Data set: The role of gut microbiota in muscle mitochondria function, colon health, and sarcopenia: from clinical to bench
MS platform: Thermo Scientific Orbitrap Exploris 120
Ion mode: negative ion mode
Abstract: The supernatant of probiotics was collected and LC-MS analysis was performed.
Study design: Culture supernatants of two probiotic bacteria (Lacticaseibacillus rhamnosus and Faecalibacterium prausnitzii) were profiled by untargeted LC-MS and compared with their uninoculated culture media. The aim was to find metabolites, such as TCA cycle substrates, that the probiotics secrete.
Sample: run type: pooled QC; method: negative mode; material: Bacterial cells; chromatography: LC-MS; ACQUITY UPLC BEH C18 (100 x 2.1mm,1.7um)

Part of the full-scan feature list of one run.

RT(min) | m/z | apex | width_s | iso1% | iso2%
2.59 | 269.1 | 4.7e6 | 9 | - | -
2.59 | 625.3 | 4.1e6 | 4 | 28 | 7
2.59 | 421.2 | 2.9e6 | 3 | 17 | -
2.60 | 366.1 | 3.3e6 | 8 | - | -
2.60 | 431.2 | 2.9e6 | 5 | 24 | -
2.61 | 164.1 | 4.4e8 | 3 | 10 | -
2.61 | 344.1 | 7.0e7 | 3 | 17 | 3
2.61 | 179.1 | 4.3e7 | 5 | 6 | -
2.61 | 215.0 | 1.6e7 | 7 | 6 | -
2.61 | 249.1 | 1.5e7 | 3 | 9 | -
2.61 | 302.2 | 1.1e7 | 4 | 11 | 8
2.61 | 71.0 | 5.2e6 | 9 | - | -
2.61 | 161.0 | 5.2e6 | 7 | - | -
2.61 | 113.0 | 4.7e6 | 9 | - | -
2.61 | 101.0 | 4.2e6 | 11 | 6 | -
2.61 | 429.2 | 4.1e6 | 4 | - | -
2.61 | 427.2 | 3.8e6 | 4 | 31 | -
2.62 | 147.0 | 3.2e7 | 4 | 10 | 4
2.62 | 143.0 | 2.7e6 | 7 | - | -
2.64 | 163.1 | 8.0e6 | 5 | - | -
2.64 | 190.1 | 2.7e6 | 9 | - | -
2.65 | 381.2 | 1.9e7 | 3 | - | -
2.65 | 342.2 | 1.4e7 | 3 | 30 | -
2.65 | 291.1 | 1.2e7 | 3 | - | -
2.65 | 475.0 | 8.5e6 | 3 | - | -
2.65 | 330.1 | 5.5e6 | 3 | 14 | -
2.65 | 272.2 | 3.1e6 | 6 | - | -
2.65 | 488.3 | 3.0e6 | 4 | - | -
2.65 | 377.2 | 2.9e6 | 7 | - | -
2.66 | 203.1 | 1.4e8 | 3 | 12 | -
2.66 | 201.1 | 6.9e7 | 3 | 10 | -
2.66 | 383.1 | 9.4e6 | 3 | - | -
2.66 | 407.2 | 3.1e6 | 3 | 34 | 16
2.67 | 217.1 | 3.3e8 | 3 | 10 | -
2.67 | 187.1 | 1.6e8 | 3 | 8 | -
2.67 | 494.3 | 4.2e7 | 4 | 25 | 4
2.67 | 367.2 | 2.4e7 | 8 | 15 | -
2.67 | 173.1 | 2.3e7 | 3 | - | -
2.67 | 310.2 | 1.9e7 | 3 | 14 | -
2.67 | 281.1 | 1.8e7 | 3 | - | -
2.67 | 282.1 | 1.3e7 | 3 | 7 | 6
2.67 | 213.1 | 1.1e7 | 3 | - | -
2.67 | 397.2 | 9.3e6 | 5 | 20 | -
2.67 | 176.1 | 5.0e6 | 5 | - | -
2.67 | 295.1 | 2.9e6 | 4 | - | -
2.67 | 324.2 | 2.9e6 | 3 | - | -
2.68 | 130.1 | 4.1e8 | 4 | 6 | -
2.68 | 221.1 | 1.5e7 | 3 | - | -
2.68 | 435.2 | 2.7e6 | 4 | - | -
2.69 | 560.3 | 1.6e7 | 4 | 30 | 7
2.69 | 75.0 | 5.3e6 | 5 | - | -
2.69 | 292.1 | 5.1e6 | 3 | - | -
2.69 | 516.3 | 4.5e6 | 3 | 26 | -
2.69 | 401.2 | 3.0e6 | 3 | 22 | 28
2.70 | 332.2 | 1.6e7 | 3 | 13 | -
2.70 | 298.1 | 1.1e7 | 5 | - | -
2.72 | 225.1 | 2.7e7 | 3 | 11 | -
2.72 | 328.1 | 1.7e7 | 3 | - | -
2.72 | 219.1 | 1.6e7 | 3 | - | -
2.72 | 443.0 | 8.3e6 | 3 | 18 | 16
2.72 | 687.4 | 4.8e6 | 6 | 41 | 10
2.73 | 119.0 | 4.2e7 | 4 | 4 | 1
2.73 | 247.1 | 3.0e6 | 3 | - | -
2.75 | 160.1 | 7.3e6 | 4 | - | -
2.78 | 130.1 | 2.3e8 | 3 | 7 | -
2.78 | 218.1 | 3.3e7 | 3 | - | -
2.78 | 227.1 | 1.9e7 | 6 | 12 | -
2.78 | 310.2 | 6.0e6 | 3 | 14 | -
2.78 | 302.2 | 3.5e6 | 3 | 16 | -
2.78 | 436.2 | 2.7e6 | 3 | - | -
2.79 | 395.2 | 1.4e7 | 3 | 18 | 15
2.79 | 298.1 | 4.4e6 | 3 | - | -
2.79 | 201.1 | 4.4e6 | 3 | 10 | -
2.79 | 173.1 | 4.3e6 | 3 | - | -
2.81 | 528.3 | 1.7e7 | 5 | 33 | 7
2.81 | 211.1 | 1.3e7 | 3 | 10 | -
2.82 | 146.0 | 7.4e6 | 4 | - | -
2.86 | 328.2 | 5.1e7 | 3 | 15 | 2
2.86 | 650.4 | 2.7e7 | 3 | 35 | 8
2.86 | 235.1 | 6.9e6 | 3 | 8 | -
2.86 | 231.1 | 5.9e6 | 4 | 10 | -
2.86 | 657.3 | 5.8e6 | 3 | 33 | -
2.86 | 634.2 | 2.6e6 | 3 | - | -
2.87 | 187.1 | 4.5e7 | 7 | 9 | -
2.87 | 148.0 | 3.7e7 | 4 | - | -
2.87 | 284.1 | 7.3e6 | 3 | 14 | -
2.87 | 305.0 | 7.0e6 | 3 | 12 | -
2.87 | 803.4 | 2.8e6 | 4 | 47 | 19
2.87 | 200.1 | 2.6e6 | 3 | - | -
2.89 | 457.2 | 1.0e7 | 3 | 25 | 4
2.89 | 425.2 | 5.3e6 | 4 | 20 | -
2.90 | 259.1 | 3.7e6 | 3 | - | -
2.90 | 411.1 | 3.0e6 | 3 | 15 | -
2.90 | 211.1 | 2.6e6 | 3 | - | -
2.92 | 353.2 | 1.4e7 | 3 | 16 | -
2.92 | 267.1 | 6.9e6 | 3 | - | -
2.92 | 176.1 | 3.7e6 | 3 | - | -
2.92 | 1098.6 | 3.6e6 | 3 | 56 | 21
2.92 | 440.3 | 2.9e6 | 5 | - | -
2.93 | 173.1 | 2.8e7 | 4 | - | -
2.93 | 213.1 | 2.5e7 | 3 | 11 | 30
2.93 | 367.1 | 1.4e7 | 5 | 14 | -
2.93 | 346.1 | 3.3e6 | 3 | - | -
2.94 | 258.1 | 1.6e8 | 3 | 12 | 1
2.94 | 318.2 | 3.0e7 | 4 | 11 | 4
2.94 | 288.2 | 2.8e7 | 4 | 13 | -
2.94 | 393.2 | 1.6e7 | 4 | 19 | -
2.94 | 468.3 | 4.0e6 | 4 | 25 | 21
2.94 | 170.0 | 3.9e6 | 6 | - | -
2.94 | 291.1 | 3.8e6 | 3 | 18 | 22
2.94 | 366.1 | 3.0e6 | 5 | - | -
2.94 | 390.2 | 2.9e6 | 3 | - | -
2.94 | 210.1 | 2.6e6 | 3 | - | -
2.95 | 203.1 | 2.0e8 | 3 | 9 | 2
2.95 | 71.0 | 1.9e7 | 10 | - | -
2.95 | 113.0 | 1.7e7 | 10 | 5 | -
2.95 | 101.0 | 1.5e7 | 10 | - | -
2.95 | 119.0 | 1.5e7 | 10 | 4 | -
2.95 | 383.2 | 1.1e7 | 3 | 15 | -
2.95 | 161.0 | 9.5e6 | 10 | 5 | 13
2.95 | 143.0 | 7.5e6 | 10 | - | -
2.95 | 157.0 | 6.0e6 | 3 | - | -
2.95 | 261.1 | 5.9e6 | 3 | - | -
2.95 | 269.1 | 5.7e6 | 6 | - | -
2.95 | 87.0 | 4.2e6 | 10 | - | -
2.95 | 149.0 | 3.7e6 | 12 | - | -
2.95 | 239.1 | 3.6e6 | 10 | - | -
2.95 | 438.2 | 3.6e6 | 4 | 23 | -
2.95 | 419.2 | 2.9e6 | 3 | 28 | -
2.95 | 378.2 | 2.6e6 | 3 | - | -
2.95 | 90.0 | 2.6e6 | 11 | - | -
2.97 | 199.1 | 4.1e7 | 2 | - | -
2.97 | 124.0 | 2.4e7 | 3 | 4 | 6
2.97 | 225.1 | 2.1e7 | 3 | - | -
2.97 | 160.1 | 1.5e7 | 3 | - | -
2.97 | 443.2 | 1.0e7 | 3 | - | -
2.97 | 429.2 | 6.4e6 | 3 | 16 | -
2.97 | 629.3 | 5.9e6 | 3 | - | -
2.97 | 355.2 | 4.4e6 | 4 | - | -
2.97 | 329.2 | 4.3e6 | 5 | - | -
2.97 | 484.3 | 4.1e6 | 5 | 35 | -
2.97 | 424.2 | 2.9e6 | 7 | - | -
2.98 | 244.1 | 1.2e8 | 5 | 11 | 1
2.98 | 405.2 | 9.3e6 | 3 | 15 | -
2.99 | 379.1 | 6.7e7 | 3 | 15 | 3
2.99 | 399.2 | 5.4e7 | 2 | 18 | 3
2.99 | 369.2 | 3.3e6 | 3 | - | -
3.00 | 199.1 | 2.9e8 | 3 | 9 | -
3.00 | 444.2 | 6.5e6 | 3 | 17 | -
3.00 | 155.1 | 4.5e6 | 3 | - | -
3.01 | 364.2 | 3.5e7 | 3 | 19 | -
3.01 | 274.1 | 7.8e6 | 5 | 11 | 17
3.01 | 221.1 | 6.2e6 | 6 | - | -
3.01 | 363.2 | 5.2e6 | 7 | - | -
3.01 | 518.2 | 2.6e6 | 3 | 30 | -
3.01 | 427.2 | 2.6e6 | 3 | 21 | -
3.02 | 116.1 | 1.2e8 | 3 | 6 | -
3.02 | 296.1 | 4.7e7 | 3 | 12 | 4
3.02 | 267.1 | 4.5e7 | 3 | 14 | -
3.02 | 356.2 | 4.4e7 | 3 | 18 | -
3.02 | 304.2 | 2.4e7 | 3 | - | -
3.02 | 314.1 | 1.2e7 | 3 | 18 | -
3.02 | 704.3 | 4.7e6 | 3 | 39 | -
3.02 | 615.3 | 3.6e6 | 4 | 38 | -
3.03 | 179.1 | 5.3e7 | 10 | - | -
3.03 | 105.0 | 2.5e7 | 4 | - | -
3.03 | 385.2 | 6.1e6 | 3 | 17 | -
3.03 | 146.0 | 6.0e6 | 3 | - | -
3.03 | 326.1 | 5.9e6 | 3 | 17 | -
3.03 | 696.4 | 5.2e6 | 4 | 40 | -
3.03 | 217.1 | 4.9e6 | 5 | - | -
3.03 | 349.2 | 4.0e6 | 3 | - | -
3.03 | 236.1 | 3.1e6 | 3 | - | -
3.04 | 360.1 | 5.1e7 | 3 | 18 | -
3.04 | 180.1 | 4.3e7 | 3 | 11 | -
3.04 | 341.2 | 2.6e6 | 3 | 12 | -
3.05 | 128.0 | 3.7e8 | 3 | 5 | -
3.05 | 308.1 | 1.9e8 | 3 | 13 | 2
3.05 | 295.0 | 8.9e6 | 2 | - | -
3.06 | 226.0 | 5.2e6 | 3 | - | -
3.09 | 157.0 | 8.2e7 | 3 | - | -
3.09 | 173.1 | 5.9e6 | 3 | - | -
3.09 | 252.1 | 5.7e6 | 3 | - | -
3.09 | 229.1 | 3.8e6 | 3 | - | -
3.09 | 214.0 | 3.0e6 | 5 | - | -
3.10 | 159.0 | 6.0e6 | 5 | - | -
3.11 | 352.9 | 2.1e7 | 4 | 10 | 21
3.11 | 450.9 | 1.7e7 | 4 | 12 | 29
3.11 | 548.9 | 8.9e6 | 3 | 15 | -
3.11 | 255.0 | 7.5e6 | 4 | 7 | -
3.11 | 646.9 | 6.0e6 | 3 | 16 | -
3.11 | 550.9 | 3.4e6 | 3 | 14 | 14
3.11 | 408.0 | 3.1e6 | 3 | 32 | 19
3.11 | 648.9 | 2.9e6 | 3 | 17 | 16
3.11 | 506.0 | 2.7e6 | 3 | 27 | 26
3.12 | 114.1 | 1.6e7 | 4 | 5 | -
3.12 | 212.0 | 1.1e7 | 3 | 9 | -
3.12 | 158.0 | 4.0e6 | 5 | - | -
3.15 | 156.1 | 4.6e6 | 3 | - | -
3.15 | 199.1 | 3.8e6 | 3 | 8 | -
3.15 | 230.1 | 3.1e6 | 3 | 11 | -
3.16 | 253.1 | 8.4e6 | 3 | 20 | -
3.16 | 189.1 | 5.2e6 | 3 | - | -
3.16 | 345.2 | 3.5e6 | 3 | 14 | -
3.18 | 119.0 | 1.2e7 | 3 | 4 | 2
3.19 | 179.1 | 1.5e7 | 7 | - | -
3.19 | 506.2 | 7.7e6 | 3 | 26 | 5
3.19 | 135.0 | 3.8e6 | 6 | 3 | 1
3.19 | 185.1 | 3.8e6 | 3 | 9 | -
3.19 | 149.0 | 3.5e6 | 5 | 6 | -
3.20 | 560.8 | 2.9e6 | 5 | 23 | -
3.21 | 672.3 | 4.4e6 | 5 | 40 | 9
3.22 | 159.1 | 1.1e7 | 3 | 7 | -
3.22 | 219.1 | 1.1e7 | 3 | 9 | -
3.23 | 189.1 | 1.4e7 | 3 | 8 | -
3.23 | 749.4 | 3.8e6 | 3 | 53 | -
3.23 | 587.3 | 3.6e6 | 3 | - | -
3.23 | 523.3 | 3.2e6 | 3 | 28 | 5
3.25 | 215.1 | 2.0e7 | 2 | 14 | 1
3.25 | 260.1 | 4.4e6 | 3 | 10 | -
3.25 | 304.0 | 3.3e6 | 3 | 8 | -
3.26 | 344.0 | 5.2e6 | 3 | - | -
3.26 | 553.2 | 4.6e6 | 3 | 31 | 6
3.26 | 431.1 | 4.1e6 | 3 | 17 | 3
3.26 | 442.2 | 3.2e6 | 5 | 18 | -
3.28 | 756.4 | 1.2e7 | 3 | 42 | 11
3.28 | 315.1 | 7.8e6 | 3 | 14 | -
3.28 | 489.2 | 7.5e6 | 3 | 25 | 6
3.28 | 470.2 | 4.9e6 | 2 | 22 | -
3.28 | 287.1 | 4.7e6 | 3 | 13 | -
3.28 | 341.0 | 3.0e6 | 3 | 13 | -
3.32 | 257.1 | 2.6e7 | 3 | 12 | 1
3.32 | 256.1 | 1.1e7 | 3 | - | -
3.32 | 265.1 | 4.8e6 | 3 | 11 | -
3.32 | 185.1 | 3.7e6 | 5 | - | -
3.32 | 344.2 | 2.8e6 | 5 | - | -
3.33 | 244.1 | 3.6e6 | 4 | 13 | -
3.33 | 229.1 | 3.3e6 | 3 | - | -
3.33 | 200.1 | 3.1e6 | 4 | - | -
3.34 | 149.0 | 7.7e6 | 3 | 5 | -
3.34 | 358.2 | 2.7e6 | 4 | - | -
3.35 | 205.1 | 7.5e6 | 3 | 7 | 9
3.35 | 473.2 | 6.8e6 | 3 | 23 | 5
3.35 | 165.0 | 3.9e6 | 4 | 6 | -
3.35 | 728.3 | 3.3e6 | 4 | 41 | 12
3.39 | 145.1 | 9.3e6 | 3 | - | -
3.39 | 290.1 | 7.2e6 | 3 | - | -
3.39 | 819.4 | 6.3e6 | 2 | 45 | -
3.39 | 242.1 | 4.7e6 | 3 | 9 | -
3.39 | 370.2 | 3.6e6 | 2 | 15 | 21
3.39 | 643.3 | 3.3e6 | 3 | 35 | -
3.39 | 657.3 | 3.2e6 | 5 | 40 | -
3.40 | 179.1 | 8.3e7 | 3 | 7 | -
3.40 | 409.2 | 5.8e6 | 3 | 12 | -
3.40 | 161.0 | 4.8e6 | 3 | - | -
3.40 | 499.1 | 3.5e6 | 6 | - | -
3.40 | 175.1 | 3.1e6 | 5 | - | -
3.40 | 386.7 | 2.6e6 | 3 | - | -
3.41 | 261.1 | 1.3e7 | 3 | 7 | -
3.41 | 343.1 | 4.0e6 | 3 | - | -
3.41 | 425.1 | 3.4e6 | 3 | - | -
3.42 | 199.1 | 7.2e6 | 3 | - | -
3.42 | 445.1 | 4.5e6 | 4 | - | -
3.42 | 527.1 | 3.9e6 | 3 | - | -
3.42 | 363.1 | 3.5e6 | 3 | - | -
3.42 | 609.1 | 3.3e6 | 4 | - | -
3.43 | 170.0 | 4.7e7 | 3 | 6 | -
3.43 | 88.0 | 4.1e7 | 4 | - | -
3.43 | 334.0 | 2.5e7 | 4 | 9 | -
3.43 | 252.0 | 7.8e6 | 3 | 9 | -
3.44 | 141.0 | 3.7e8 | 7 | 4 | 1
3.44 | 387.0 | 1.8e8 | 4 | 11 | 2
3.44 | 305.0 | 1.6e8 | 5 | 9 | 2
3.44 | 469.0 | 1.3e8 | 4 | 13 | 3
3.44 | 551.0 | 8.8e7 | 4 | 16 | 4
3.44 | 633.0 | 5.7e7 | 4 | 17 | 5
3.44 | 223.0 | 5.3e7 | 6 | 8 | -
3.44 | 715.0 | 3.4e7 | 4 | 21 | 5
3.44 | 416.1 | 3.2e7 | 4 | 13 | -
3.44 | 498.1 | 2.6e7 | 4 | - | -
3.44 | 580.1 | 2.2e7 | 4 | 15 | -
3.44 | 662.1 | 1.6e7 | 4 | 19 | -
3.44 | 744.1 | 1.1e7 | 3 | 25 | -
3.44 | 797.0 | 1.1e7 | 4 | 22 | 7
3.44 | 739.0 | 6.3e6 | 5 | 21 | -
3.44 | 879.0 | 6.0e6 | 4 | 34 | 9
3.44 | 821.0 | 5.9e6 | 4 | 16 | -
3.44 | 124.0 | 5.4e6 | 7 | - | -
3.44 | 826.1 | 5.1e6 | 3 | 25 | -
3.44 | 903.0 | 5.0e6 | 4 | 24 | -
3.44 | 985.0 | 3.8e6 | 4 | 24 | -
3.44 | 961.0 | 3.6e6 | 4 | 36 | -
3.44 | 908.1 | 2.7e6 | 3 | 21 | -
3.44 | 850.0 | 2.7e6 | 3 | 20 | -
3.44 | 768.0 | 2.7e6 | 3 | 29 | -
3.44 | 70.3 | 2.7e6 | 4 | - | -
3.44 | 932.0 | 2.6e6 | 3 | 25 | -
3.46 | 657.0 | 7.5e6 | 5 | 17 | -
3.46 | 774.1 | 3.6e6 | 3 | 22 | -
3.46 | 229.1 | 3.5e6 | 3 | - | -
3.46 | 493.0 | 3.4e6 | 6 | - | -
3.48 | 200.1 | 5.4e7 | 3 | 8 | -
3.48 | 446.1 | 1.7e7 | 3 | 14 | -
3.48 | 364.1 | 1.6e7 | 3 | 12 | -
3.48 | 528.1 | 1.3e7 | 3 | 17 | -
3.48 | 282.1 | 1.0e7 | 3 | 8 | -
3.48 | 610.1 | 9.8e6 | 3 | 17 | -
3.48 | 692.1 | 6.0e6 | 3 | - | -
3.48 | 575.0 | 5.2e6 | 5 | - | -
3.48 | 427.0 | 3.9e6 | 5 | - | -
3.48 | 509.0 | 3.5e6 | 5 | - | -
3.48 | 345.0 | 3.2e6 | 8 | - | -
3.49 | 99.0 | 3.0e6 | 9 | - | -
3.50 | 216.1 | 4.7e6 | 9 | - | -
3.51 | 118.1 | 2.9e7 | 5 | 5 | -
3.51 | 191.1 | 4.3e6 | 3 | - | -
3.52 | 165.0 | 3.3e7 | 3 | 6 | -
3.52 | 258.2 | 1.8e7 | 3 | - | -
3.52 | 173.1 | 5.8e6 | 3 | 8 | -
3.53 | 290.1 | 3.4e7 | 7 | 14 | 3
3.53 | 225.1 | 8.8e6 | 3 | - | -
3.54 | 502.8 | 7.2e6 | 4 | 19 | -
3.54 | 666.4 | 4.3e6 | 3 | 34 | -
3.54 | 241.1 | 4.1e6 | 4 | - | -
3.54 | 503.3 | 4.0e6 | 4 | - | -
3.54 | 583.3 | 3.8e6 | 3 | 29 | -
3.54 | 330.2 | 3.6e6 | 6 | 16 | -
3.54 | 393.2 | 3.1e6 | 3 | 14 | -
3.55 | 232.1 | 4.6e6 | 5 | - | -
3.55 | 202.1 | 3.2e6 | 6 | - | -
3.56 | 259.1 | 9.1e7 | 5 | 12 | 1
3.56 | 246.1 | 2.7e6 | 5 | 27 | -
3.58 | 74.0 | 1.2e7 | 3 | - | -
3.58 | 559.3 | 3.4e6 | 3 | - | -
3.58 | 190.1 | 2.9e6 | 6 | - | -
3.59 | 317.1 | 1.9e7 | 3 | 12 | -
3.59 | 131.0 | 4.4e6 | 3 | - | -
3.59 | 346.2 | 2.9e6 | 7 | 18 | -
3.59 | 602.3 | 2.9e6 | 6 | 33 | 14
3.59 | 586.3 | 2.8e6 | 4 | 28 | -
3.59 | 172.1 | 2.7e6 | 3 | - | -
3.60 | 245.1 | 2.4e7 | 5 | - | -
3.60 | 164.0 | 1.8e7 | 3 | - | -
3.60 | 242.1 | 5.1e6 | 3 | - | -
3.60 | 277.1 | 3.2e6 | 3 | 17 | -
3.61 | 175.0 | 1.6e7 | 3 | 7 | -
3.61 | 87.0 | 1.1e7 | 3 | - | -
3.61 | 341.1 | 3.4e6 | 3 | - | -
3.61 | 506.2 | 3.3e6 | 3 | 21 | -
3.62 | 376.2 | 4.3e6 | 3 | 11 | -
3.62 | 145.0 | 3.7e6 | 3 | - | -
3.62 | 753.4 | 2.6e6 | 4 | 42 | 11
3.64 | 612.3 | 5.4e6 | 3 | 31 | 7
3.64 | 751.4 | 3.2e6 | 3 | 36 | -
3.65 | 161.0 | 1.3e7 | 3 | 6 | -
3.66 | 453.2 | 3.7e7 | 3 | 22 | 3
3.66 | 195.1 | 3.5e7 | 3 | 6 | 2
3.66 | 187.0 | 6.2e6 | 3 | - | -
3.66 | 262.1 | 2.6e6 | 3 | - | -
3.66 | 265.1 | 2.6e6 | 3 | 9 | -
3.67 | 104.0 | 2.1e7 | 3 | 4 | -
3.67 | 131.0 | 1.5e7 | 3 | 4 | -
3.67 | 103.0 | 9.8e6 | 3 | - | -
3.67 | 316.1 | 4.4e6 | 3 | 14 | -
3.67 | 677.3 | 4.0e6 | 4 | 30 | 7
3.67 | 211.1 | 2.9e6 | 3 | 10 | 20
3.69 | 245.1 | 4.9e7 | 3 | 11 | -
3.69 | 177.0 | 2.5e7 | 3 | 7 | -
3.69 | 154.1 | 1.2e7 | 4 | 7 | -
3.69 | 311.0 | 7.8e6 | 3 | 11 | 10
3.69 | 558.3 | 6.1e6 | 3 | 27 | 6
3.69 | 278.6 | 2.8e6 | 3 | - | -
3.70 | 387.2 | 5.5e6 | 3 | 16 | -
3.72 | 101.0 | 2.8e7 | 3 | 5 | -
3.74 | 231.1 | 6.7e6 | 3 | - | -
3.77 | 117.0 | 9.9e7 | 3 | 4 | 1
3.77 | 73.0 | 1.2e7 | 3 | - | -
3.77 | 746.4 | 4.1e6 | 4 | 46 | 13
3.77 | 319.1 | 3.9e6 | 3 | 14 | -
3.77 | 524.2 | 3.1e6 | 3 | 26 | 14
3.77 | 99.0 | 2.7e6 | 3 | - | -
3.79 | 188.1 | 5.9e6 | 3 | 7 | -
3.79 | 459.1 | 3.2e6 | 3 | - | -
3.80 | 177.0 | 4.5e7 | 7 | 7 | -
3.80 | 159.0 | 2.2e7 | 5 | - | -
3.81 | 316.1 | 1.6e7 | 3 | 10 | -
3.81 | 242.1 | 9.1e6 | 3 | - | -
3.81 | 232.0 | 3.9e6 | 3 | - | -
3.81 | 332.1 | 2.7e6 | 5 | 14 | -
3.81 | 658.2 | 2.6e6 | 3 | 24 | -
3.82 | 147.0 | 2.9e7 | 3 | 6 | -
3.82 | 129.0 | 3.8e6 | 3 | - | -
3.82 | 328.1 | 3.5e6 | 3 | - | -
3.83 | 174.0 | 1.9e7 | 3 | 7 | -
3.83 | 341.1 | 1.6e7 | 5 | 14 | 4
3.83 | 161.0 | 1.6e7 | 5 | 7 | -
3.83 | 179.1 | 1.5e7 | 4 | 7 | -
3.83 | 683.2 | 5.7e6 | 4 | 29 | -
3.83 | 239.1 | 4.3e6 | 4 | - | -
3.84 | 359.2 | 9.0e6 | 3 | 14 | -
